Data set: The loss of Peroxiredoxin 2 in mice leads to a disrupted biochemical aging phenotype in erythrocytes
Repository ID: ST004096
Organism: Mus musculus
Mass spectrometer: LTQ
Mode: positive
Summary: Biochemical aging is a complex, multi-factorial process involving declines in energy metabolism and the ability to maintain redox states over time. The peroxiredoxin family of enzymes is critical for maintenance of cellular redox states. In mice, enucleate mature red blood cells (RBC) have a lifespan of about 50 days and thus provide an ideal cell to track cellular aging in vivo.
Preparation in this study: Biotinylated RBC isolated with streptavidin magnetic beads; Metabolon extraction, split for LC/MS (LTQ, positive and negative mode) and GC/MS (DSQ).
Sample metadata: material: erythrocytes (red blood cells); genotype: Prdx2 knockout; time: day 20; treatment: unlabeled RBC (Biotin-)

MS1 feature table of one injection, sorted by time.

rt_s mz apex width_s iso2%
223 320.0 1.3e4 2 -
223 410.8 4.6e4 2 -
223 176.1 3.3e4 17 -
223 810.9 3.0e4 10 -
223 393.0 2.0e4 3 -
223 404.0 1.1e4 3 -
223 401.4 3.8e4 3 -
223 408.4 3.4e4 2 -
224 346.2 1.8e4 2 -
224 385.2 1.4e4 4 -
224 399.6 1.2e4 4 -
225 144.2 1.9e4 25 -
225 146.1 1.8e4 46 -
225 122.2 1.3e4 17 -
225 154.2 1.7e4 4 -
225 439.2 1.3e4 3 -
226 143.1 3.7e4 6 -
226 119.1 2.6e4 40 -
226 257.0 2.0e4 3 -
226 412.4 1.8e4 4 -
226 262.1 1.5e4 4 -
226 263.1 1.5e4 8 -
226 240.0 5.4e4 2 -
226 242.0 2.0e4 7 -
226 406.3 1.1e4 3 -
227 423.2 4.5e4 2 -
227 321.1 4.4e4 2 -
227 315.3 2.4e4 3 -
227 413.5 1.1e4 4 -
227 190.0 8.3e4 3 -
227 103.2 4.5e4 120 -
227 410.0 3.3e4 6 -
227 329.4 2.5e4 2 -
227 311.3 2.2e4 3 -
227 432.8 1.7e4 2 -
227 291.9 1.6e4 2 -
227 266.0 1.6e4 4 -
227 281.1 1.4e4 7 -
227 291.1 1.2e4 5 -
227 398.1 1.1e4 6 -
228 299.0 5.9e4 2 -
228 297.1 3.5e4 3 -
228 290.0 3.3e4 2 -
228 300.0 3.2e4 2 -
228 409.0 3.2e4 5 -
228 314.0 2.0e4 6 -
228 428.9 1.5e4 3 -
228 293.0 1.5e4 5 -
228 326.3 1.3e4 5 -
228 407.1 1.1e4 2 -
228 101.2 7.8e4 2 -
228 272.1 1.4e4 18 -
228 276.1 1.2e4 7 -
228 328.2 1.1e4 4 -
228 163.1 5.1e4 18 -
228 346.2 2.3e4 2 -
228 345.2 2.0e4 3 -
228 804.9 1.8e4 2 -
228 462.2 1.6e4 3 29
228 315.0 1.4e4 7 -
229 376.1 7.8e4 3 -
229 361.2 4.2e4 2 -
229 383.2 4.0e4 2 -
229 360.2 3.2e4 2 -
229 382.3 2.5e4 2 -
229 118.2 2.5e4 11 -
229 359.2 2.4e4 2 -
229 384.2 2.2e4 2 -
229 381.2 2.0e4 2 -
229 362.2 2.0e4 2 -
229 259.4 1.6e4 5 -
229 411.7 7.1e4 6 -
229 319.0 3.3e4 2 -
229 254.1 2.4e4 2 -
229 330.9 1.5e4 8 -
229 125.1 1.3e4 23 -
229 348.1 1.2e4 2 -
230 445.3 5.1e4 2 -
230 116.2 2.5e4 27 -
230 385.3 1.4e4 3 -
230 306.1 1.2e4 6 -
230 434.2 1.2e4 3 -
230 452.4 1.4e4 2 -
230 420.1 1.1e4 8 -
231 812.1 1.7e4 8 -
231 393.0 1.4e4 5 -
231 455.0 1.2e4 3 -
231 392.0 1.6e4 2 -
231 407.4 1.1e4 7 -
231 458.2 1.9e4 3 -
233 233.3 3.0e4 16 -
233 467.3 3.7e4 2 -
233 408.8 1.6e4 3 -
233 228.0 3.0e4 2 -
233 474.3 2.8e4 2 -
233 311.0 1.3e4 7 -
234 360.2 1.1e4 4 -
235 810.4 1.3e4 2 -
235 333.2 1.3e4 3 -
235 383.2 1.8e4 3 -
235 430.8 1.1e4 4 -
235 189.1 4.1e4 4 -
235 811.0 3.8e4 8 -
235 211.1 3.8e4 3 -
235 242.1 3.0e4 3 -
235 238.1 1.4e4 17 -
236 264.1 1.4e4 4 -
236 489.1 2.0e4 2 -
236 496.2 1.8e4 4 -
237 408.4 1.5e4 3 -
237 305.1 1.4e4 6 -
237 403.2 1.2e4 2 -
237 325.2 6.6e4 2 -
237 303.1 6.4e4 2 -
237 326.2 3.7e4 2 -
237 304.1 3.5e4 2 -
237 401.2 2.8e4 2 -
237 412.8 2.0e4 4 -
237 409.3 1.8e4 4 -
237 604.8 1.4e4 3 -
237 387.3 1.3e4 2 -
237 603.6 1.3e4 2 -
237 414.1 1.2e4 3 -
238 310.2 3.3e4 2 -
238 402.2 2.1e4 2 -
238 386.3 1.5e4 3 -
238 805.8 1.4e4 7 -
238 404.2 1.3e4 3 -
238 337.0 1.1e4 9 -
238 300.2 3.9e4 2 -
238 410.2 3.6e4 11 -
238 317.1 2.0e4 4 -
238 343.2 1.2e4 5 -
239 190.1 7.4e4 4 -
239 471.1 6.8e4 2 17
239 222.0 5.5e4 3 -
239 227.1 5.0e4 4 -
239 191.1 3.2e4 40 -
239 511.3 2.2e4 2 -
239 494.2 1.1e4 2 -
239 218.0 6.5e4 4 -
239 221.1 2.8e4 3 -
239 518.4 2.1e4 2 -
239 805.5 1.4e4 9 -
239 309.6 1.2e4 3 -
240 411.8 7.7e4 13 -
240 335.1 1.6e4 4 -
240 810.4 2.1e4 9 -
240 333.0 1.6e4 3 -
241 520.2 2.3e4 4 -
241 336.1 1.3e4 4 -
241 810.1 1.1e4 2 -
241 533.4 2.6e4 2 -
242 410.9 4.0e4 6 -
242 496.0 1.1e4 3 -
243 475.6 3.2e4 2 -
243 312.0 1.9e4 3 -
243 248.1 1.6e4 10 -
243 156.2 1.3e4 46 -
243 412.7 1.8e4 7 -
244 139.1 2.3e4 61 -
244 555.2 1.7e4 3 -
244 557.8 1.1e4 3 -
244 562.0 1.7e4 2 -
244 254.1 4.3e4 2 -
244 262.1 1.5e4 11 -
244 474.8 1.1e4 2 -
244 321.2 1.1e4 7 -
245 268.1 2.3e4 3 -
245 478.2 7.3e4 2 -
245 478.9 4.1e4 2 -
246 298.1 1.9e4 2 -
246 575.7 1.3e4 2 -
246 584.2 1.2e4 3 -
246 577.4 1.2e4 2 -
246 148.3 4.2e4 59 -
246 584.5 1.8e4 4 -
246 155.1 4.1e4 93 -
246 260.0 1.6e4 11 -
246 290.0 1.5e4 5 -
247 332.2 3.4e4 3 -
248 356.2 4.4e4 2 22
248 409.2 2.4e4 5 -
248 355.3 1.3e4 4 -
248 275.1 1.1e4 11 -
248 805.9 1.1e4 2 -
249 270.0 4.3e4 2 -
249 409.9 2.3e4 7 -
249 414.3 1.2e4 2 -
249 392.2 1.1e4 4 -
249 286.1 2.1e4 4 -
250 363.0 1.7e4 2 -
250 369.2 1.2e4 4 -
250 113.2 1.1e4 8 -
251 308.1 1.7e4 8 -
251 326.2 1.5e4 7 -
251 408.4 1.1e4 4 -
251 575.0 1.1e4 2 -
251 254.0 8.8e4 2 -
251 405.4 4.6e4 2 -
